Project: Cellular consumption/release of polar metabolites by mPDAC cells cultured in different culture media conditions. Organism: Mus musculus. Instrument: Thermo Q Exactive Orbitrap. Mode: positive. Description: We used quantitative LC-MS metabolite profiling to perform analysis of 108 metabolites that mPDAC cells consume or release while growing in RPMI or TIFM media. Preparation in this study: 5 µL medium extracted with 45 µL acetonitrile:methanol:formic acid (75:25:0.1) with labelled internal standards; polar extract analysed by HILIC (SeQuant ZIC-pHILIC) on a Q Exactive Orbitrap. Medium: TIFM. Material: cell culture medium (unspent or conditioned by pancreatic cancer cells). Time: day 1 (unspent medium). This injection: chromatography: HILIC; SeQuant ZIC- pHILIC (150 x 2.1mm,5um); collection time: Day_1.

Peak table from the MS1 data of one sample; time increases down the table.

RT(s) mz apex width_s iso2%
160 208.064 1.1e5 13 -
160 214.100 1.0e5 12 -
160 112.087 6.3e4 44 -
160 134.072 6.2e4 12 -
160 351.380 5.3e4 19 -
160 284.197 3.9e4 17 -
160 107.081 3.8e4 14 -
161 234.078 4.1e5 41 -
161 270.316 3.0e5 68 -
161 172.097 1.5e5 31 -
161 206.139 1.0e5 19 -
161 405.200 4.5e4 51 -
161 74.060 3.8e4 10 -
162 124.087 8.2e5 45 -
162 125.071 3.3e5 42 -
162 137.091 1.2e5 24 -
162 143.155 9.4e4 46 -
162 136.043 7.5e4 41 -
162 168.077 7.5e4 22 -
162 170.129 6.0e4 14 -
162 314.181 4.9e4 24 -
162 169.098 3.9e4 22 -
164 148.118 1.1e5 34 -
164 140.119 6.2e4 27 -
164 173.118 5.7e4 18 -
164 164.092 5.2e4 40 -
164 172.110 4.7e4 21 -
164 200.129 4.0e4 8 -
164 173.093 4.0e4 21 -
164 361.367 3.7e4 16 -
165 138.092 8.6e4 22 -
165 133.076 7.1e4 6 -
166 203.184 2.1e5 40 -
166 252.145 9.1e4 21 -
166 235.118 6.9e4 17 -
166 637.991 5.6e4 27 -
166 146.082 5.0e4 28 -
167 792.754 6.3e4 13 -
167 213.074 5.8e4 15 -
167 154.087 4.4e4 23 -
167 272.259 4.3e4 13 -
168 333.335 2.1e5 76 -
168 180.125 1.6e5 17 -
168 106.077 5.2e4 7 -
168 89.060 4.3e4 7 -
168 553.779 4.0e4 5 -
168 334.998 3.8e4 8 -
170 131.163 8.6e4 62 -
170 400.888 8.4e4 42 -
170 322.911 7.3e4 42 -
170 221.101 6.9e4 12 -
170 202.108 5.0e4 35 -
170 163.098 4.4e4 10 -
171 214.254 9.7e4 36 -
171 159.493 5.9e4 11 -
171 183.113 4.2e4 25 -
171 413.267 4.0e4 18 -
172 308.131 6.0e5 17 -
172 141.079 4.1e5 18 -
172 310.238 4.7e4 51 -
173 310.132 1.6e5 15 -
173 165.106 4.2e4 23 -
173 276.145 4.1e4 16 -
173 293.157 4.0e4 13 -
174 208.155 1.7e5 19 -
174 104.075 5.4e4 17 -
176 311.130 3.3e5 16 -
176 413.108 9.5e4 17 -
176 154.045 9.1e4 65 -
177 220.150 6.5e4 13 -
178 156.077 1.2e5 42 -
178 294.207 1.1e5 35 -
178 146.111 8.2e4 19 -
178 134.082 7.9e4 52 -
178 281.150 7.9e4 18 -
179 225.124 4.2e4 17 -
182 196.071 1.4e5 21 -
182 115.123 4.5e4 46 -
183 74.097 7.6e5 70 -
185 149.102 2.2e5 22 -
187 438.437 1.6e5 11 -
187 336.312 7.1e4 23 -
187 387.181 5.0e4 21 -
187 742.638 4.7e4 18 -
187 362.291 4.2e4 30 -
187 355.285 3.9e4 22 -
187 332.289 3.7e4 13 -
188 472.443 6.5e4 15 -
188 687.578 5.5e4 6 -
188 663.455 4.7e4 22 -
188 366.374 4.3e4 48 -
188 270.182 4.0e4 30 -
189 102.128 6.5e4 58 -
191 123.041 4.9e4 18 -
193 123.051 1.6e5 10 -
193 420.426 6.9e4 22 -
193 637.986 4.1e4 7 -
193 117.447 3.9e4 8 -
193 518.495 3.8e4 18 -
194 120.056 4.6e4 44 -
194 602.588 4.6e4 29 -
194 548.542 4.2e4 21 -
194 838.681 4.0e4 23 -
194 276.218 3.8e4 23 -
195 520.510 2.2e5 31 -
195 108.068 6.3e4 54 -
195 168.150 4.6e4 40 -
195 814.690 4.2e4 28 -
196 401.248 4.9e4 35 -
196 149.060 4.8e4 47 -
196 186.149 4.2e4 22 -
196 75.100 3.8e4 24 -
196 934.641 3.8e4 42 -
197 424.004 4.3e4 19 -
197 628.603 3.7e4 18 -
199 118.089 5.3e4 8 -
200 701.631 1.2e5 27 -
200 630.619 9.2e4 29 -
201 332.150 5.8e4 46 -
201 840.697 5.5e4 27 -
202 220.134 7.3e4 31 -
202 842.712 6.3e4 24 -
202 163.076 4.5e4 45 -
202 276.145 4.4e4 13 -
204 246.244 8.2e4 25 -
204 135.103 4.7e4 12 -
204 144.928 4.1e4 18 -
205 700.628 2.4e5 25 -
205 161.097 8.9e4 62 -
205 556.443 5.9e4 12 -
205 171.138 5.8e4 40 -
205 200.129 5.8e4 31 -
205 242.159 5.8e4 52 -
205 167.101 5.5e4 17 -
205 458.236 4.3e4 31 -
205 197.154 4.2e4 7 -
205 258.243 4.2e4 8 -
205 254.176 3.8e4 22 -
205 441.389 3.7e4 11 -
206 512.505 6.0e4 23 -
206 285.335 5.7e4 12 -
206 292.015 4.9e4 18 -
206 631.622 4.6e4 18 -
206 146.111 4.5e4 15 -
206 122.097 3.9e4 33 -
206 705.583 3.8e4 25 -
206 179.127 3.7e4 7 -
207 262.145 2.0e5 10 -
207 250.179 4.7e4 50 -
207 168.947 4.4e4 5 -
208 90.055 2.7e5 7 -
208 92.062 2.5e5 7 -
208 310.311 1.3e5 64 -
208 230.176 6.7e4 6 -
208 402.359 5.5e4 5 -
208 103.956 5.4e4 8 -
210 163.133 6.3e5 39 -
210 180.125 4.0e5 5 -
210 104.107 3.0e5 29 -
210 302.197 2.6e5 10 -
210 109.124 2.2e5 64 -
211 188.121 1.0e6 7 -
211 127.087 8.0e5 5 -
211 169.134 6.5e5 8 -
211 491.138 5.2e5 5 -
211 280.166 4.9e5 7 -
211 252.109 4.0e5 6 -
211 306.182 3.5e5 7 -
211 162.113 3.5e5 53 -
211 208.065 3.0e5 5 -
211 138.095 2.7e5 7 -
211 256.132 2.7e5 7 -
211 284.332 2.7e5 26 -
211 205.147 2.7e5 7 -
211 374.172 2.6e5 7 -
211 413.108 1.9e5 10 -
211 100.076 1.8e5 8 -
211 304.372 1.7e5 17 -
211 158.611 1.5e5 8 -
211 342.203 1.5e5 11 -
211 247.167 1.5e5 8 -
211 85.261 1.4e5 7 -
211 259.191 1.1e5 17 -
212 208.155 8.4e5 7 -
212 80.050 6.2e5 7 -
212 361.188 5.8e5 6 -
212 159.495 5.0e5 7 -
212 637.990 4.9e5 11 -
212 310.132 4.8e5 7 -
212 102.093 4.8e5 6 -
212 283.123 4.3e5 7 -
212 335.007 4.0e5 5 -
212 84.059 3.9e5 6 -
212 220.150 3.7e5 6 -
212 865.305 3.6e5 10 -
212 127.069 3.3e5 6 -
212 159.437 3.1e5 6 -
212 460.391 3.0e5 7 -
212 350.414 3.0e5 7 -
212 132.102 2.8e5 8 -
